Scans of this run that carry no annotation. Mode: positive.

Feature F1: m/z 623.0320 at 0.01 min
331.9432 (10)
393.9621 (19)
413.9696 (12)
415.9657 (11)
455.9821 (17)
475.9896 (19)
477.9858 (35)
540.0039 (85)
558.0155 (31)
623.0328 (100)

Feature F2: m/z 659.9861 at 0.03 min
325.1975 (12)
327.2182 (15)
339.1837 (35)
341.1979 (100)
342.2017 (18)
343.2153 (26)
345.2314 (14)
355.1826 (12)
355.2175 (12)
357.1989 (14)

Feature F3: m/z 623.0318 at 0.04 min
331.9423 (10)
393.9632 (19)
413.9696 (12)
415.9651 (12)
455.9819 (16)
475.9890 (19)
477.9850 (33)
540.0038 (84)
558.0152 (29)
623.0318 (100)

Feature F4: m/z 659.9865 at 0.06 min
325.2003 (16)
327.2184 (14)
339.1811 (44)
340.1872 (13)
341.1974 (100)
342.2002 (19)
343.2096 (29)
344.2133 (12)
355.1798 (10)
357.1984 (16)

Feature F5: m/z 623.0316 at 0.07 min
393.9627 (21)
413.9705 (13)
415.9660 (12)
455.9824 (16)
475.9885 (19)
477.9855 (33)
540.0037 (91)
541.0059 (10)
558.0142 (30)
623.0319 (100)

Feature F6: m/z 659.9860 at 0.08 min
327.2135 (12)
339.1820 (46)
340.1853 (15)
341.1974 (100)
342.2026 (18)
343.2135 (35)
345.2304 (20)
355.1819 (17)
355.2135 (16)
357.1924 (11)

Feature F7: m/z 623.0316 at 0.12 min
393.9623 (19)
413.9721 (10)
415.9655 (10)
455.9822 (16)
475.9890 (17)
477.9851 (30)
540.0042 (82)
541.0065 (9)
558.0160 (29)
623.0314 (100)

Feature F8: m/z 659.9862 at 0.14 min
327.2212 (15)
339.1820 (42)
340.1862 (17)
341.1969 (100)
342.1999 (32)
343.2150 (32)
345.2316 (16)
355.1782 (17)
355.2143 (20)
357.1949 (14)

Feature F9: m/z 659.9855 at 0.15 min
327.2126 (18)
339.1840 (30)
340.1865 (17)
341.1988 (100)
342.2004 (32)
343.2140 (34)
344.2162 (13)
355.1786 (18)
355.2183 (21)
357.1881 (14)

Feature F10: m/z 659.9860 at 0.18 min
327.2139 (14)
339.1806 (30)
341.1984 (100)
342.2015 (43)
343.2119 (24)
345.2268 (13)
353.2014 (14)
355.1765 (20)
355.2185 (17)
357.1869 (15)

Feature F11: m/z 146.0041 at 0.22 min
58.0262 (2)
70.0296 (4)
84.0457 (4)
99.9929 (3)
101.0158 (8)
102.0602 (4)
110.0312 (3)
128.0417 (11)
129.0496 (7)
144.0754 (100)

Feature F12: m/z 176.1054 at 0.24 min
71.0134 (12)
75.0084 (13)
84.9945 (100)
85.9983 (4)
99.0123 (5)
114.0613 (9)
117.0252 (26)
128.0787 (10)
174.0900 (64)
176.1055 (89)

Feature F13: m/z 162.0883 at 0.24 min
84.0463 (2)
84.9948 (3)
86.0265 (2)
101.0286 (4)
102.0601 (17)
103.0076 (7)
116.0772 (4)
130.0577 (3)
160.0722 (7)
162.0884 (100)

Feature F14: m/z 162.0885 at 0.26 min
86.0274 (5)
101.0283 (9)
102.0600 (22)
103.0061 (6)
114.0604 (3)
115.0295 (3)
116.0781 (10)
130.0603 (3)
160.0737 (11)
162.0886 (100)

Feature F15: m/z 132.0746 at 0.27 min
58.0270 (5)
72.9923 (5)
90.8702 (14)
102.9208 (4)
132.0741 (100)

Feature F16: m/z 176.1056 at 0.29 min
71.0241 (17)
84.9947 (100)
114.0619 (16)
117.0261 (39)
128.0795 (26)
133.0251 (28)
146.0355 (21)
161.0218 (29)
174.0898 (75)
176.1045 (93)

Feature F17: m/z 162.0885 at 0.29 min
86.0273 (11)
101.0284 (37)
102.0314 (8)
102.0590 (14)
103.0063 (10)
117.0401 (12)
143.0462 (18)
144.0544 (58)
160.0748 (12)
162.0881 (100)

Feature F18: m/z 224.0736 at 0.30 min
103.0226 (12)
118.0359 (44)
137.0328 (10)
146.0339 (82)
147.0406 (21)
151.0499 (32)
161.0227 (22)
163.0406 (13)
176.0477 (52)
178.0635 (100)

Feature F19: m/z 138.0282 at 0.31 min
65.0020 (5)
77.9983 (15)
79.0062 (11)
92.0168 (48)
93.0238 (20)
94.0324 (55)
96.0120 (9)
110.0302 (9)
125.0183 (5)
138.0282 (100)

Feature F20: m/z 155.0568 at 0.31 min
68.0125 (4)
95.0277 (25)
109.0457 (100)
110.0529 (60)
111.0595 (9)
137.0443 (13)
155.0569 (48)

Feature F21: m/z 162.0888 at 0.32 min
102.0615 (17)
103.0062 (12)
103.0247 (10)
115.0251 (24)
116.0772 (11)
117.0305 (14)
143.0461 (39)
144.0546 (85)
160.0715 (12)
162.0884 (100)

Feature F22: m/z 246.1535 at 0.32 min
84.9943 (73)
137.0439 (37)
138.0499 (10)
150.0528 (17)
166.0496 (11)
184.0612 (23)
186.0788 (100)
187.0777 (13)
209.0726 (13)
230.0726 (29)

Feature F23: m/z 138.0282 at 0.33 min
65.0022 (8)
77.9989 (15)
79.0068 (9)
92.0167 (41)
93.0240 (18)
94.0325 (52)
95.0359 (6)
96.0123 (8)
110.0294 (13)
138.0282 (100)

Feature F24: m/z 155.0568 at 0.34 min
68.0134 (3)
95.0281 (20)
96.0318 (2)
109.0455 (100)
110.0534 (71)
111.0584 (8)
137.0447 (9)
155.0569 (48)

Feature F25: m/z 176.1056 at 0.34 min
71.0115 (32)
75.0091 (13)
84.9945 (75)
114.0631 (14)
117.0276 (19)
128.0771 (15)
144.0540 (30)
145.0576 (82)
174.0893 (66)
176.1076 (100)

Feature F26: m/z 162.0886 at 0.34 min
88.0416 (5)
102.0586 (19)
103.0072 (7)
116.0788 (6)
143.0477 (7)
144.0554 (13)
145.0574 (5)
162.0878 (100)

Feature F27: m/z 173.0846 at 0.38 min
80.9567 (11)
90.8698 (37)
92.8685 (28)
112.0833 (9)
115.0249 (10)
121.9905 (13)
131.9030 (18)
143.0460 (18)
144.0546 (100)
145.0593 (9)

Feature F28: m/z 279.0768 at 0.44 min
92.0167 (32)
108.0139 (65)
122.0422 (9)
124.0584 (100)
125.0613 (7)
155.9865 (40)
186.0115 (32)
204.0235 (45)
213.0946 (19)
279.0766 (12)

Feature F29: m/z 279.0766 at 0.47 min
92.0169 (27)
95.0288 (6)
108.0140 (54)
122.0430 (10)
124.0586 (100)
155.9865 (45)
186.0114 (34)
204.0235 (50)
213.0951 (21)
279.0774 (12)

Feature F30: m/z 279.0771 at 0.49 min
84.9259 (9)
92.0163 (37)
108.0140 (64)
123.0469 (10)
124.0590 (100)
155.9872 (55)
186.0106 (35)
204.0244 (59)
205.0251 (9)
213.0940 (32)

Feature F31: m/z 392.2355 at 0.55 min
119.0566 (16)
147.0564 (25)
162.0438 (15)
175.0527 (23)
187.0911 (15)
234.1293 (20)
332.2104 (18)
346.1903 (100)
358.2283 (19)
392.2343 (25)

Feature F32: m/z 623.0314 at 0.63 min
351.9495 (9)
393.9626 (18)
413.9696 (11)
415.9644 (12)
455.9831 (16)
475.9885 (16)
477.9847 (31)
540.0038 (79)
558.0144 (24)
623.0313 (100)

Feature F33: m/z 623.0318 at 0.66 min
331.9423 (10)
393.9630 (18)
413.9705 (9)
415.9662 (13)
455.9835 (17)
475.9892 (20)
477.9847 (33)
540.0039 (88)
558.0149 (25)
623.0327 (100)

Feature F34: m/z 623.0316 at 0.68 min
331.9434 (12)
393.9626 (24)
413.9699 (17)
415.9649 (15)
455.9821 (19)
475.9891 (21)
477.9849 (39)
540.0038 (91)
558.0148 (30)
623.0322 (100)

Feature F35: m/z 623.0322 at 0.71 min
331.9419 (10)
393.9628 (20)
413.9688 (14)
455.9818 (17)
475.9889 (19)
477.9846 (32)
540.0035 (86)
541.0048 (10)
558.0145 (29)
623.0312 (100)

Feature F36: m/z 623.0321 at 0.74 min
331.9439 (11)
393.9626 (20)
413.9695 (14)
415.9661 (11)
455.9827 (18)
475.9896 (18)
477.9861 (33)
540.0040 (90)
558.0146 (26)
623.0315 (100)

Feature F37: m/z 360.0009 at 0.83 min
119.0549 (76)
121.0724 (68)
135.0509 (64)
151.0837 (63)
171.0950 (97)
197.1095 (59)
239.1627 (59)
344.2448 (100)
357.1951 (84)
358.2013 (88)

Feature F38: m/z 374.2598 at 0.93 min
109.0717 (9)
133.0747 (15)
145.0748 (8)
157.0724 (11)
162.0735 (8)
243.9229 (11)
247.9206 (9)
288.9701 (9)
297.9782 (11)
374.2600 (100)

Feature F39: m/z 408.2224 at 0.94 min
91.0218 (5)
119.0571 (3)
211.1271 (3)
354.2315 (8)
355.2349 (3)
390.2115 (100)
391.2139 (23)
392.2089 (27)
393.2087 (5)
408.2222 (6)

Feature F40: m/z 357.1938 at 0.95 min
91.0213 (8)
93.0371 (8)
95.0529 (11)
105.0385 (8)
131.0574 (7)
169.0744 (9)
183.0934 (10)
355.1780 (16)
355.2152 (14)
357.1950 (100)

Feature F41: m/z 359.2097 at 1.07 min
109.0712 (10)
119.0576 (14)
121.0725 (9)
133.0728 (13)
143.0563 (8)
145.0758 (9)
157.0769 (15)
169.0782 (11)
357.1898 (38)
359.2091 (100)

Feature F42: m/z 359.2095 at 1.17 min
93.0375 (7)
105.0411 (6)
107.0564 (7)
143.0591 (7)
145.0791 (8)
159.0933 (7)
197.1121 (7)
357.1608 (7)
357.1935 (23)
359.2091 (100)

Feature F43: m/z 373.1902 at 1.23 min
100.9403 (14)
105.0395 (11)
159.0925 (11)
163.0496 (12)
224.1564 (11)
225.1481 (11)
229.9040 (10)
247.9137 (17)
371.1703 (25)
373.1898 (100)

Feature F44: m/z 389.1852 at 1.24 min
131.0580 (9)
343.1855 (12)
355.1383 (7)
355.1758 (13)
359.1753 (13)
371.1775 (14)
373.1910 (9)
387.1704 (34)
387.2032 (27)
389.1845 (100)

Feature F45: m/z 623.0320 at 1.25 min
331.9434 (11)
393.9625 (20)
413.9705 (12)
415.9648 (11)
455.9823 (15)
475.9902 (19)
477.9851 (36)
540.0043 (95)
558.0149 (31)
623.0319 (100)

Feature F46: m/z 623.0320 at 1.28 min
331.9420 (12)
393.9626 (20)
413.9689 (13)
415.9651 (14)
455.9827 (18)
475.9897 (20)
477.9852 (34)
540.0038 (88)
558.0157 (28)
623.0316 (100)

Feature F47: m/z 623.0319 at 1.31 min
331.9427 (10)
393.9623 (19)
413.9701 (10)
415.9655 (11)
455.9824 (17)
475.9887 (19)
477.9850 (31)
540.0032 (87)
558.0148 (26)
623.0320 (100)

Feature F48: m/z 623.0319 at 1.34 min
331.9429 (11)
393.9631 (19)
413.9704 (13)
415.9663 (12)
455.9824 (17)
475.9890 (21)
477.9845 (36)
540.0030 (86)
558.0151 (28)
623.0318 (100)

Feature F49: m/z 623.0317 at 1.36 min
393.9628 (19)
413.9715 (11)
415.9646 (10)
455.9828 (15)
475.9903 (17)
477.9852 (29)
540.0034 (80)
541.0067 (9)
558.0155 (27)
623.0320 (100)

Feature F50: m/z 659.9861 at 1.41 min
83.8779 (6)
325.2035 (10)
327.2193 (7)
339.1837 (14)
340.1834 (9)
341.1983 (30)
343.2147 (7)
357.1895 (16)
359.2098 (100)
360.2136 (11)

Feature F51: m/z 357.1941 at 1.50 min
119.0558 (13)
129.0408 (21)
131.0583 (12)
142.0499 (10)
171.0925 (11)
173.1088 (11)
209.1162 (10)
355.1771 (36)
355.2153 (18)
357.1921 (100)

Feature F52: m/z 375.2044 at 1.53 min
157.0778 (12)
161.0725 (15)
201.1070 (11)
203.0484 (16)
283.1513 (25)
329.1620 (19)
343.1756 (31)
357.1894 (13)
373.1897 (69)
375.2039 (100)

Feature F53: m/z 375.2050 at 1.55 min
93.0395 (10)
221.0966 (15)
247.1104 (11)
261.1290 (37)
283.1524 (100)
284.1579 (14)
329.1634 (14)
343.1768 (36)
373.1909 (58)
375.2051 (80)

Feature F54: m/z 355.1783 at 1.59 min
91.0225 (18)
93.0394 (28)
97.0329 (18)
105.0412 (22)
109.0344 (16)
131.0583 (21)
159.0916 (30)
185.1118 (16)
339.1775 (18)
355.1772 (100)

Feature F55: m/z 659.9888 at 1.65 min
325.2039 (17)
327.2193 (13)
339.1813 (38)
340.1873 (13)
341.1978 (100)
342.1979 (27)
343.2110 (22)
355.1785 (27)
357.1931 (25)
359.2109 (37)

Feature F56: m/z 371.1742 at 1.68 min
123.0875 (19)
133.0731 (18)
247.9153 (22)
297.9821 (15)
309.9371 (15)
333.9379 (17)
343.1768 (18)
355.9468 (20)
369.1610 (26)
371.1769 (100)

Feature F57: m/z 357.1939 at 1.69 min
133.0729 (10)
169.0753 (7)
171.0944 (7)
183.0939 (8)
227.1230 (7)
339.8911 (16)
354.9178 (33)
355.1809 (14)
355.2114 (11)
357.1936 (100)

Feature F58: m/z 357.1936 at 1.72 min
119.0549 (11)
133.0744 (11)
143.0601 (9)
145.0744 (13)
157.0789 (11)
161.0733 (10)
197.1142 (10)
354.9119 (15)
355.1789 (25)
357.1946 (100)

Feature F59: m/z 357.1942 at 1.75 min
121.0717 (7)
143.0589 (10)
145.0743 (7)
159.0568 (7)
163.0889 (9)
253.1825 (7)
354.9200 (10)
355.1744 (23)
355.2120 (21)
357.1952 (100)

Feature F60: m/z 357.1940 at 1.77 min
105.0377 (15)
107.0536 (8)
131.0579 (10)
133.0731 (9)
143.0565 (11)
145.0751 (11)
183.0961 (11)
339.1779 (9)
355.1758 (25)
357.1952 (100)

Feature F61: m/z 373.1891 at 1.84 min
131.0577 (9)
179.0634 (9)
209.1146 (9)
271.9171 (10)
318.2326 (12)
353.9464 (10)
355.1722 (13)
371.1715 (50)
371.2196 (12)
373.1886 (100)

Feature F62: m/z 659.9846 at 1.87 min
325.2031 (20)
327.2184 (16)
339.1826 (43)
340.1826 (12)
341.1981 (100)
342.2052 (26)
343.2137 (30)
355.1794 (29)
357.1919 (44)
359.2090 (9)

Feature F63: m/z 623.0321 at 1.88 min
331.9422 (10)
393.9632 (18)
413.9707 (11)
415.9665 (13)
455.9817 (16)
475.9901 (20)
477.9848 (38)
540.0045 (89)
558.0152 (28)
623.0312 (100)

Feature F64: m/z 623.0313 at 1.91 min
331.9421 (11)
393.9625 (20)
413.9702 (14)
415.9653 (14)
455.9827 (18)
475.9893 (23)
477.9855 (32)
540.0035 (92)
558.0144 (31)
623.0325 (100)

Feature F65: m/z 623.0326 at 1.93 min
331.9430 (10)
393.9628 (18)
413.9701 (12)
415.9642 (11)
455.9820 (18)
475.9898 (19)
477.9849 (34)
540.0032 (85)
558.0154 (29)
623.0321 (100)

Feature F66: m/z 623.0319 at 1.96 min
331.9423 (11)
393.9626 (24)
413.9705 (13)
415.9666 (14)
455.9812 (16)
475.9887 (22)
477.9848 (34)
540.0035 (96)
558.0149 (29)
623.0317 (100)

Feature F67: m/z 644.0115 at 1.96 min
325.2022 (90)
326.2109 (12)
327.1826 (10)
327.2174 (100)
328.2229 (9)
339.1867 (15)
341.1973 (41)
343.2106 (12)
602.0212 (28)
644.0101 (38)

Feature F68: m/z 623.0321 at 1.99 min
331.9435 (11)
393.9630 (20)
413.9692 (11)
415.9661 (13)
455.9821 (16)
475.9893 (19)
477.9848 (32)
540.0042 (83)
558.0146 (29)
623.0316 (100)

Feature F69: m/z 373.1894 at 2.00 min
84.9936 (70)
117.0407 (10)
145.0734 (17)
177.1405 (18)
195.1515 (17)
297.1913 (30)
343.1754 (15)
371.1719 (41)
371.2096 (18)
373.1896 (100)

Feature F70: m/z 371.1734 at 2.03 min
84.9946 (56)
138.9605 (15)
145.0733 (15)
177.1395 (26)
297.1948 (22)
297.9763 (19)
331.9452 (16)
355.9515 (17)
369.1545 (30)
371.1725 (100)

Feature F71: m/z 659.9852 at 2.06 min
325.2026 (36)
327.2198 (37)
339.1838 (37)
341.1966 (100)
342.2008 (28)
343.2145 (33)
355.1790 (32)
357.1930 (49)
358.1986 (16)
359.2083 (50)

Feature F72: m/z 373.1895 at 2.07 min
159.0912 (10)
171.0935 (8)
183.0940 (8)
229.9043 (8)
247.9155 (21)
269.9284 (8)
331.9446 (7)
355.9428 (13)
371.1754 (16)
373.1889 (100)

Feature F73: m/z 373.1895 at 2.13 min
84.0462 (17)
199.0900 (10)
247.9146 (9)
318.2308 (8)
329.1667 (12)
343.1750 (9)
355.1787 (14)
371.1754 (35)
371.2326 (10)
373.1918 (100)

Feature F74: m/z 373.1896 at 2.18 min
84.0465 (10)
84.9907 (10)
119.0558 (12)
159.0946 (12)
311.9395 (11)
327.1426 (13)
329.1600 (19)
355.1731 (10)
371.1736 (25)
373.1924 (100)

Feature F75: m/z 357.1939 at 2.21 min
107.0548 (3)
119.0568 (3)
121.0751 (5)
131.0586 (4)
145.0758 (5)
159.0538 (3)
159.0930 (4)
355.1786 (17)
355.2132 (10)
357.1936 (100)

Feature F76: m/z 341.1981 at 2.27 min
107.0562 (6)
119.0588 (9)
145.0770 (6)
147.0904 (6)
157.0732 (7)
161.0027 (8)
163.0852 (6)
313.1911 (12)
339.1786 (35)
341.1960 (100)

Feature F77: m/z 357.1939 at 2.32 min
131.0572 (14)
133.0752 (11)
159.0914 (9)
171.0946 (8)
195.0662 (12)
196.1090 (8)
211.1260 (8)
355.1781 (26)
355.2169 (26)
357.1959 (100)

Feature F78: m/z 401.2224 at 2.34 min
107.0551 (4)
115.9308 (4)
119.0563 (4)
133.0736 (4)
149.0712 (3)
339.1786 (3)
341.1957 (15)
383.2080 (4)
399.2060 (3)
401.2218 (100)

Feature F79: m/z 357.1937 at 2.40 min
95.0541 (4)
105.0384 (11)
107.0547 (7)
119.0558 (5)
131.0563 (4)
169.0772 (4)
171.0950 (5)
355.1799 (16)
355.2142 (8)
357.1942 (100)

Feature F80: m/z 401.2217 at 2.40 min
115.9315 (9)
133.9418 (5)
145.0786 (4)
159.0913 (7)
339.1885 (7)
341.1940 (27)
342.1956 (5)
385.1890 (6)
399.2081 (11)
401.2226 (100)

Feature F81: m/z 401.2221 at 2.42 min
91.0222 (4)
107.0546 (6)
115.9287 (13)
145.0727 (6)
160.0942 (7)
185.0753 (4)
325.0955 (5)
339.1854 (4)
341.2008 (23)
401.2220 (100)

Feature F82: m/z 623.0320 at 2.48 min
393.9629 (17)
413.9705 (12)
415.9656 (12)
455.9827 (18)
475.9903 (21)
477.9846 (32)
540.0042 (83)
541.0071 (10)
558.0150 (27)
623.0321 (100)

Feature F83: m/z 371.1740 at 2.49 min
197.1134 (18)
245.0981 (19)
296.9272 (18)
325.1284 (47)
326.1288 (18)
341.1612 (23)
355.1795 (30)
369.1592 (27)
369.1926 (23)
371.1735 (100)

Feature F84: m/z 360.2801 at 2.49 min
119.0570 (75)
135.0545 (62)
147.0917 (63)
157.0779 (73)
159.0934 (78)
197.1122 (66)
199.1269 (58)
211.1273 (60)
358.1953 (100)
358.2603 (75)

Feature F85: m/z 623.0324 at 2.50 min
331.9414 (10)
393.9627 (20)
413.9708 (13)
415.9645 (11)
455.9819 (15)
475.9892 (18)
477.9848 (31)
540.0038 (86)
558.0148 (28)
623.0317 (100)

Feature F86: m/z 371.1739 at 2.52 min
107.0548 (31)
121.0730 (44)
143.0583 (15)
173.0727 (21)
243.9235 (16)
247.9169 (20)
325.1345 (18)
341.1592 (20)
355.9475 (16)
371.1753 (100)

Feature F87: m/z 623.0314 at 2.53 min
393.9636 (18)
413.9689 (11)
415.9657 (12)
455.9813 (17)
475.9888 (17)
477.9841 (29)
540.0032 (85)
541.0066 (11)
558.0142 (28)
623.0321 (100)

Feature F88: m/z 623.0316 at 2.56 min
331.9425 (11)
393.9626 (20)
413.9697 (13)
415.9665 (11)
455.9813 (17)
475.9893 (19)
477.9844 (31)
540.0040 (83)
558.0155 (27)
623.0317 (100)

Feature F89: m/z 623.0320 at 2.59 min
393.9632 (19)
413.9702 (13)
415.9645 (12)
455.9821 (16)
475.9902 (18)
477.9856 (35)
540.0032 (82)
541.0054 (10)
558.0147 (27)
623.0322 (100)

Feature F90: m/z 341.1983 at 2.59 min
81.0353 (10)
107.0551 (12)
119.0559 (11)
133.0730 (13)
143.0587 (9)
145.0763 (16)
151.0876 (14)
175.0889 (9)
339.1853 (20)
341.1978 (100)

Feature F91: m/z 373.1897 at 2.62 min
119.0561 (5)
143.0635 (5)
145.0741 (5)
147.0908 (4)
313.1314 (6)
318.2320 (11)
329.1602 (5)
355.1814 (8)
371.1750 (21)
373.1897 (100)

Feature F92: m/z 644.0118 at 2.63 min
325.2016 (50)
326.2017 (11)
327.2184 (47)
328.2188 (10)
339.1854 (41)
341.1967 (100)
342.2026 (20)
343.2147 (30)
602.0140 (11)
644.0134 (22)

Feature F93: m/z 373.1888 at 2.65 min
105.0391 (7)
161.0320 (8)
313.1262 (12)
318.2301 (37)
325.1245 (10)
329.1621 (44)
343.1760 (20)
357.1909 (8)
371.1737 (36)
373.1890 (100)

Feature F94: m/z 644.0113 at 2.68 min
325.2032 (35)
326.2047 (8)
327.2191 (20)
328.2198 (6)
339.1817 (100)
340.1882 (27)
341.1942 (23)
343.2127 (10)
602.0295 (7)
644.0033 (13)

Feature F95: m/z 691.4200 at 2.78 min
355.1788 (4)
357.1940 (100)
358.1971 (22)
359.2067 (10)

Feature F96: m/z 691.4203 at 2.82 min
339.1827 (3)
341.1968 (4)
355.1768 (14)
356.1809 (2)
357.1939 (100)
358.1976 (21)
359.2088 (30)
360.2104 (4)
361.2233 (2)
373.1910 (9)

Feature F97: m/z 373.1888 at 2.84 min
95.0532 (6)
107.0545 (7)
183.0930 (7)
318.2283 (12)
327.1439 (7)
339.1498 (9)
355.1766 (7)
357.1916 (8)
371.1712 (36)
373.1888 (100)

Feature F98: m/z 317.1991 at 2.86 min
105.0389 (85)
107.0549 (92)
119.0566 (100)
121.0721 (76)
131.0579 (81)
133.0742 (94)
145.0755 (96)
147.0912 (75)
157.0763 (78)
159.0922 (89)

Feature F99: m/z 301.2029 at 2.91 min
105.0389 (74)
107.0547 (100)
119.0567 (79)
121.0719 (47)
133.0739 (67)
143.0589 (53)
145.0751 (68)
147.0909 (60)
157.0768 (57)
159.0927 (53)

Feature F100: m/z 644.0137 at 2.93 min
325.2035 (42)
326.2030 (9)
327.1815 (10)
327.2163 (49)
339.1830 (40)
341.1979 (100)
342.2077 (14)
343.2156 (9)
622.0217 (12)
644.0085 (32)

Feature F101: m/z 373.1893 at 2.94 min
313.1284 (7)
318.2322 (6)
327.1451 (10)
329.1620 (12)
341.1582 (5)
343.1760 (6)
355.1768 (7)
371.1735 (47)
371.2083 (9)
373.1893 (100)

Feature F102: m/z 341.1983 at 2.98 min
93.0394 (11)
105.0390 (11)
107.0557 (10)
119.0551 (7)
121.0712 (11)
147.0919 (9)
159.0934 (8)
173.1124 (8)
339.1811 (31)
341.1982 (100)

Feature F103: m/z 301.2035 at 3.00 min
105.0389 (82)
107.0552 (73)
109.0700 (44)
119.0571 (100)
131.0573 (68)
133.0745 (70)
143.0584 (57)
145.0753 (64)
147.0909 (55)
159.0923 (64)

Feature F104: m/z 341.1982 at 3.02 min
109.0705 (3)
111.0494 (3)
119.0561 (3)
121.0723 (5)
133.0770 (4)
147.0931 (5)
159.0924 (6)
323.1899 (9)
339.1829 (14)
341.1976 (100)

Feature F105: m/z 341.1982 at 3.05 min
105.0409 (4)
107.0552 (4)
119.0573 (4)
133.0748 (7)
145.0731 (4)
159.0930 (7)
323.1891 (5)
325.1992 (8)
339.1844 (19)
341.1988 (100)

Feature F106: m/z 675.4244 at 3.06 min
339.1826 (11)
341.1976 (56)
342.2020 (15)
343.2137 (7)
355.1776 (34)
356.1814 (11)
357.1944 (100)
358.1969 (23)
359.2091 (38)
360.2127 (6)

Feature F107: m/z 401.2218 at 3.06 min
105.0401 (7)
119.0549 (8)
131.0579 (7)
144.0547 (9)
157.0750 (7)
341.1987 (24)
342.2021 (12)
343.2165 (14)
399.2062 (47)
401.2216 (100)

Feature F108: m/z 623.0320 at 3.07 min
393.9630 (18)
413.9709 (10)
415.9647 (10)
455.9825 (16)
475.9888 (18)
477.9850 (30)
540.0043 (83)
541.0052 (10)
558.0149 (27)
623.0311 (100)

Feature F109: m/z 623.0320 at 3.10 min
331.9437 (10)
393.9627 (18)
413.9695 (11)
415.9658 (11)
455.9821 (19)
475.9896 (20)
477.9846 (34)
540.0034 (89)
558.0157 (29)
623.0323 (100)

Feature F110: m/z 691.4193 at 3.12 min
339.1816 (10)
341.1983 (47)
342.2012 (10)
343.2138 (11)
355.1772 (19)
357.1940 (100)
358.1967 (23)
359.2097 (62)
360.2132 (10)
373.1891 (27)

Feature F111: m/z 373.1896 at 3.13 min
285.0957 (7)
313.1288 (6)
327.1454 (100)
328.1483 (14)
329.1557 (5)
341.1622 (33)
342.1661 (5)
355.1798 (8)
371.1741 (13)
373.1895 (44)

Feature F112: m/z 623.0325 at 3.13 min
331.9427 (8)
393.9635 (15)
413.9700 (10)
415.9649 (11)
455.9821 (13)
475.9894 (15)
477.9849 (30)
540.0040 (76)
558.0142 (23)
623.0320 (100)

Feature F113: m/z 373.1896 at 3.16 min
229.1025 (5)
285.0956 (6)
313.1289 (6)
315.1437 (4)
327.1454 (100)
328.1494 (16)
341.1613 (32)
342.1667 (5)
371.1754 (4)
373.1896 (26)

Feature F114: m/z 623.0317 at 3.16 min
393.9627 (16)
413.9703 (9)
415.9650 (10)
455.9821 (12)
475.9889 (15)
477.9844 (28)
540.0038 (80)
541.0056 (10)
558.0148 (25)
623.0317 (100)

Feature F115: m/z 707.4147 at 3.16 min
327.1446 (20)
355.1778 (16)
357.1936 (100)
358.1975 (23)
359.2090 (52)
360.2147 (8)
371.1722 (10)
373.1898 (88)
374.1935 (23)
375.2031 (11)

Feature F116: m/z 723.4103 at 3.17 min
327.1450 (19)
328.1478 (4)
357.1926 (11)
359.2072 (7)
371.1736 (18)
372.1779 (5)
373.1894 (100)
374.1924 (18)
375.2047 (17)
389.1826 (5)

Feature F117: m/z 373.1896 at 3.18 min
285.0950 (8)
313.1268 (8)
315.1415 (9)
327.1449 (100)
328.1465 (16)
341.1606 (36)
342.1618 (8)
343.1746 (9)
371.1740 (39)
373.1901 (93)

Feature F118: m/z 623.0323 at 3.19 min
393.9622 (18)
413.9711 (9)
415.9648 (12)
455.9812 (13)
475.9901 (16)
477.9857 (31)
540.0038 (81)
541.0046 (9)
558.0144 (23)
623.0317 (100)

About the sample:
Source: Sarcophyton glaucum
Instrument: maXis
Method: C18 reverse phase, ESI positive, maXis
Latitude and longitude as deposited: 7.27 N, 134.53 E
Material: soft coral tissue, dried
Genotype: clade F
Extract: dichloromethane-methanol (1:1)
Dataset: Sarcophyton coral samples from Palau
Accession: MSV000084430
